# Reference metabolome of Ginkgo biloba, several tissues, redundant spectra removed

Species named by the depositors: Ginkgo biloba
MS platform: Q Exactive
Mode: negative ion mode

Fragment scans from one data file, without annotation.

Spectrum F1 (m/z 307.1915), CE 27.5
57.033  20
59.012  9
71.012  7
81.033  4
83.049  5
95.049  4
97.064  9
109.064  5
111.080  26
113.096  54
149.096  49
151.112  73
165.128  13
170.154  26
171.102  9
171.158  22
191.107  8
193.086  29
209.118  100
219.102  3
265.181  29
307.191  62

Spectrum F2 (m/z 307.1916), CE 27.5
59.012  15
71.012  10
81.033  7
83.012  11
95.049  5
97.028  7
97.065  7
123.044  10
125.096  21
135.080  7
137.096  16
149.059  5
163.112  21
185.117  20
191.107  6
191.143  21
207.102  15
209.118  54
225.114  13
245.191  55
289.181  100
307.192  44

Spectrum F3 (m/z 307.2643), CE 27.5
59.012  4
71.012  1
307.264  100

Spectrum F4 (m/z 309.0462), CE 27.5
59.012  4
71.012  18
72.992  4
73.028  7
78.958  2
87.007  9
89.023  3
93.033  2
96.968  5
99.007  9
114.055  40
115.002  56
115.058  9
116.070  12
117.018  13
128.034  6
129.037  2
133.013  100
159.029  4
175.024  23
191.056  3
223.028  4

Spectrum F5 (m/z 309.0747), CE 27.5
59.012  7
71.012  8
87.007  9
115.002  30
175.024  100
176.028  2
211.097  2
273.098  7

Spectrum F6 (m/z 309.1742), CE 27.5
79.956  8
95.951  2
96.959  75
122.974  2
309.174  100

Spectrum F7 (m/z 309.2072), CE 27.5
59.012  3
83.012  9
83.049  5
97.064  4
123.044  4
123.080  4
125.096  11
139.112  11
163.112  8
165.128  15
167.107  5
181.123  4
191.108  4
193.159  5
209.118  66
247.206  14
265.218  4
273.186  5
281.212  3
291.197  100
292.201  5
309.207  31

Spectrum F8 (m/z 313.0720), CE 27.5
72.992  6
109.028  44
119.049  6
121.028  6
123.044  3
129.033  7
130.041  2
145.028  15
146.036  26
147.044  100
148.048  3
158.037  2
159.044  34
213.055  3
241.050  3
269.048  3
269.082  68
270.085  4
313.071  4

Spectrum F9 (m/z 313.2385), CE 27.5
59.012  100
71.012  2
89.023  3
101.023  3
185.008  2
253.093  9
253.218  7
271.228  55
272.231  4
313.239  20

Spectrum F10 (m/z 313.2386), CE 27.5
59.012  100
89.023  2
253.093  7
253.217  7
271.228  50
272.232  4
313.239  19

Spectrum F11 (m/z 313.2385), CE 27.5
59.012  100
225.221  2
253.093  3
253.217  7
271.228  52
272.232  3
313.239  20

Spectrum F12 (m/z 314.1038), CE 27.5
59.012  10
61.987  100
254.097  4
300.028  7
